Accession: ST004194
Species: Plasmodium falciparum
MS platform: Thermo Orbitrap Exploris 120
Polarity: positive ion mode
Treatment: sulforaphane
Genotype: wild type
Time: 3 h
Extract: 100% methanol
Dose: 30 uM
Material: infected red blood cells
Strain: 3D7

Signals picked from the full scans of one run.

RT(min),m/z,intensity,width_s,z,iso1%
3.89,279.094,2.6e5,8,-,-
3.89,429.373,2.2e5,10,-,-
3.91,776.559,1.1e6,46,-,-
3.91,754.574,5.9e5,16,-,-
3.91,760.220,3.8e5,68,-,-
3.91,827.699,3.3e5,15,-,-
3.91,584.524,2.8e5,12,-,-
3.92,86.067,1.5e6,78,-,-
3.92,883.611,8.1e5,163,1,30
3.92,79.950,6.1e5,109,-,-
3.92,624.236,5.5e5,142,-,-
3.92,717.563,4.7e5,8,-,-
3.92,190.148,3.8e5,44,-,-
3.92,83.177,3.4e5,11,-,-
3.92,920.770,2.8e5,6,-,-
3.92,726.544,2.5e5,21,-,-
3.92,810.530,2.3e5,9,-,-
3.94,81.045,2.2e6,9,-,-
3.94,471.354,1.9e6,48,-,-
3.94,104.071,9.4e5,114,-,-
3.94,82.729,7.3e5,81,-,-
3.94,106.086,3.0e5,37,-,-
3.94,389.812,2.3e5,11,-,-
3.95,214.091,1.2e6,86,-,-
3.95,719.576,4.2e5,20,-,-
3.95,718.593,3.5e5,16,-,-
3.95,971.673,3.5e5,58,1,77
3.95,133.133,3.4e5,78,-,-
3.95,365.207,2.5e5,18,-,-
3.97,840.576,6.4e5,58,-,-
3.97,758.525,4.0e5,5,-,-
3.97,704.559,3.0e5,18,-,-
3.97,147.113,2.8e5,10,-,-
3.97,172.133,2.5e5,10,-,-
3.98,680.516,3.1e5,5,-,-
3.98,620.598,2.7e5,6,-,-
4.00,168.123,3.4e5,25,-,-
4.00,818.658,3.3e5,23,-,-
4.00,1029.794,2.6e5,14,-,-
4.00,308.091,2.4e5,6,-,-
4.01,118.086,1.7e6,93,-,-
4.01,151.096,1.0e6,16,-,-
4.01,761.529,6.7e5,46,-,-
4.01,112.087,6.6e5,87,-,-
4.03,87.512,1.9e6,45,-,-
4.03,90.410,7.3e5,8,-,-
4.03,716.559,5.7e5,20,-,-
4.03,578.522,5.4e5,73,-,-
4.03,145.097,3.6e5,46,-,-
4.03,730.595,3.0e5,17,-,-
4.03,751.595,2.4e5,13,-,-
4.04,839.634,5.0e5,28,-,-
4.04,89.071,4.4e5,36,-,-
4.04,222.112,4.0e5,11,-,-
4.04,778.623,3.1e5,12,-,-
4.06,389.812,2.6e5,4,-,-
4.06,132.102,2.5e5,18,-,-
4.07,747.609,1.0e6,85,1,45
4.07,577.519,1.0e6,119,-,-
4.07,760.656,7.5e5,26,-,-
4.07,568.566,2.7e5,48,-,-
4.09,662.572,1.5e6,68,-,-
4.09,86.067,1.4e6,8,-,-
4.09,686.572,1.2e6,49,-,-
4.09,688.587,9.7e5,69,-,-
4.09,777.612,9.0e5,69,-,-
4.09,1028.789,4.6e5,10,-,-
4.09,90.291,3.2e5,80,-,-
4.09,884.612,2.7e5,13,-,-
4.09,206.139,2.6e5,24,-,-
4.09,584.524,2.4e5,7,-,-
4.10,87.848,9.5e5,79,-,-
4.10,801.619,7.3e5,81,-,-
4.10,773.626,6.0e5,39,-,-
4.10,833.241,4.3e5,76,-,-
4.10,818.663,4.3e5,5,-,-
4.12,761.542,1.5e6,9,-,-
4.12,358.368,1.4e6,53,1,22
4.12,780.590,1.2e6,74,-,-
4.12,664.589,7.8e5,39,-,-
4.12,86.179,6.4e5,111,-,-
4.12,650.634,3.6e5,26,-,-
4.12,840.705,3.3e5,15,-,-
4.12,698.256,3.0e5,21,-,-
4.12,330.337,2.3e5,16,-,-
4.13,90.067,4.3e5,26,-,-
4.13,538.163,4.1e5,13,-,-
4.13,83.177,3.5e5,6,-,-
4.13,734.514,2.6e5,9,-,-
4.13,797.626,2.6e5,15,-,-
4.13,758.626,2.4e5,7,-,-
4.15,86.067,1.3e6,26,-,-
4.16,778.574,1.2e6,81,-,-
4.16,184.073,1.1e6,18,-,-
4.16,663.575,9.5e5,62,-,-
4.16,789.572,7.1e5,48,-,-
4.16,647.617,5.2e5,51,-,-
4.16,754.575,4.1e5,17,-,-
4.16,187.126,2.8e5,32,-,-
4.16,100.076,2.8e5,10,-,-
